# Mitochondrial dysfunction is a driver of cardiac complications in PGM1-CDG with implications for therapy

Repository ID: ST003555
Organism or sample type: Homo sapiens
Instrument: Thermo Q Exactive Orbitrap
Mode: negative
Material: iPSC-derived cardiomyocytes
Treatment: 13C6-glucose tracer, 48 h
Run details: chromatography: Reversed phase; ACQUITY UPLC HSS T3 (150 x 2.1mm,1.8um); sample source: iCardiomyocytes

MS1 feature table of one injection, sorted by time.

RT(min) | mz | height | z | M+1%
17.70 | 307.096 | 6.1e6 | - | -
17.70 | 306.093 | 5.2e6 | - | -
17.71 | 305.089 | 1.0e7 | - | -
17.71 | 159.103 | 4.2e6 | - | -
17.71 | 308.099 | 3.8e6 | - | -
17.71 | 310.106 | 1.4e6 | - | -
17.71 | 287.079 | 1.3e6 | - | -
17.71 | 311.110 | 7.4e5 | - | -
17.71 | 611.188 | 6.0e5 | - | -
17.71 | 290.089 | 5.1e5 | - | -
17.72 | 303.083 | 1.6e7 | 1 | 25
17.72 | 403.008 | 3.0e6 | - | -
17.72 | 309.103 | 2.7e6 | - | -
17.72 | 285.072 | 2.2e6 | 1 | 27
17.72 | 407.022 | 9.8e5 | - | -
17.72 | 289.086 | 8.1e5 | - | -
17.72 | 327.071 | 7.6e5 | - | -
17.72 | 401.060 | 6.1e5 | 1 | 25
17.72 | 609.181 | 6.0e5 | - | -
17.73 | 406.019 | 8.7e5 | - | -
17.73 | 288.082 | 7.3e5 | - | -
17.73 | 408.025 | 5.8e5 | - | -
17.76 | 87.045 | 1.6e7 | - | -
17.76 | 405.015 | 1.7e6 | - | -
17.78 | 130.944 | 1.2e7 | - | -
17.78 | 170.082 | 5.8e6 | - | -
17.78 | 193.026 | 2.1e6 | - | -
17.80 | 116.929 | 1.4e7 | - | -
17.82 | 192.023 | 7.0e5 | - | -
17.83 | 521.984 | 8.7e5 | - | -
17.84 | 119.035 | 4.5e6 | - | -
17.85 | 130.944 | 1.2e7 | - | -
17.85 | 170.082 | 6.9e6 | - | -
17.85 | 133.014 | 4.5e6 | - | -
17.85 | 193.026 | 2.0e6 | - | -
17.87 | 167.035 | 8.9e6 | - | -
17.87 | 482.961 | 1.5e6 | - | -
17.88 | 103.040 | 3.3e6 | - | -
17.89 | 87.045 | 1.7e7 | - | -
17.89 | 116.929 | 1.7e7 | - | -
17.89 | 133.014 | 4.8e6 | - | -
17.89 | 116.921 | 3.5e6 | - | -
17.89 | 157.051 | 3.0e6 | 1 | 8
17.89 | 139.040 | 6.0e5 | - | -
17.90 | 168.038 | 9.3e5 | 1 | 9
17.92 | 113.061 | 8.5e5 | - | -
17.95 | 141.017 | 1.1e7 | - | -
17.97 | 174.059 | 6.9e5 | - | -
17.98 | 170.082 | 8.8e6 | - | -
17.98 | 487.978 | 8.0e5 | - | -
17.99 | 116.929 | 1.5e7 | - | -
18.00 | 87.045 | 1.7e7 | - | -
18.00 | 130.944 | 1.1e7 | - | -
18.00 | 130.059 | 3.7e6 | 1 | 11
18.01 | 147.030 | 1.8e6 | - | -
18.01 | 101.061 | 1.2e6 | - | -
18.01 | 171.086 | 7.3e5 | - | -
18.03 | 211.059 | 7.2e5 | 1 | 10
18.04 | 119.035 | 4.4e6 | - | -
18.08 | 175.097 | 4.2e6 | 1 | 9
18.08 | 132.923 | 2.9e6 | - | -
18.08 | 193.026 | 1.3e6 | - | -
18.11 | 128.108 | 6.1e5 | - | -
18.17 | 193.026 | 1.6e6 | - | -
18.17 | 274.166 | 1.5e6 | 1 | 14
18.18 | 175.098 | 4.0e6 | - | -
18.19 | 119.035 | 4.7e6 | - | -
18.19 | 133.014 | 4.5e6 | - | -
18.19 | 159.066 | 1.6e6 | 1 | 8
18.22 | 212.075 | 1.2e7 | - | -
18.23 | 130.944 | 1.2e7 | - | -
18.24 | 156.103 | 3.9e6 | - | -
18.25 | 116.929 | 1.5e7 | - | -
18.25 | 193.026 | 1.7e6 | - | -
18.26 | 286.165 | 8.0e5 | - | -
18.28 | 116.929 | 1.5e7 | - | -
18.29 | 141.017 | 1.3e7 | - | -
18.30 | 506.993 | 9.4e5 | - | -
18.32 | 119.035 | 5.4e6 | - | -
18.32 | 511.006 | 5.3e6 | - | -
18.32 | 133.014 | 4.9e6 | - | -
18.32 | 230.869 | 5.7e5 | - | -
18.33 | 130.944 | 1.2e7 | - | -
18.33 | 87.009 | 4.6e6 | - | -
18.33 | 132.923 | 3.6e6 | - | -
18.33 | 101.024 | 3.1e6 | - | -
18.33 | 505.989 | 7.6e6 | - | -
18.33 | 532.987 | 6.5e5 | 1 | 21
18.34 | 512.009 | 1.2e6 | - | -
18.40 | 87.045 | 1.6e7 | - | -
18.40 | 132.923 | 3.0e6 | - | -
18.41 | 193.026 | 1.6e6 | - | -
18.41 | 527.971 | 8.8e5 | - | -
18.41 | 200.859 | 8.2e5 | - | -
18.43 | 141.092 | 2.2e6 | - | -
18.43 | 510.002 | 6.2e5 | - | -
18.45 | 130.944 | 1.2e7 | - | -
18.45 | 141.015 | 5.4e5 | - | -
18.52 | 132.923 | 3.1e6 | - | -
18.52 | 137.024 | 6.8e5 | - | -
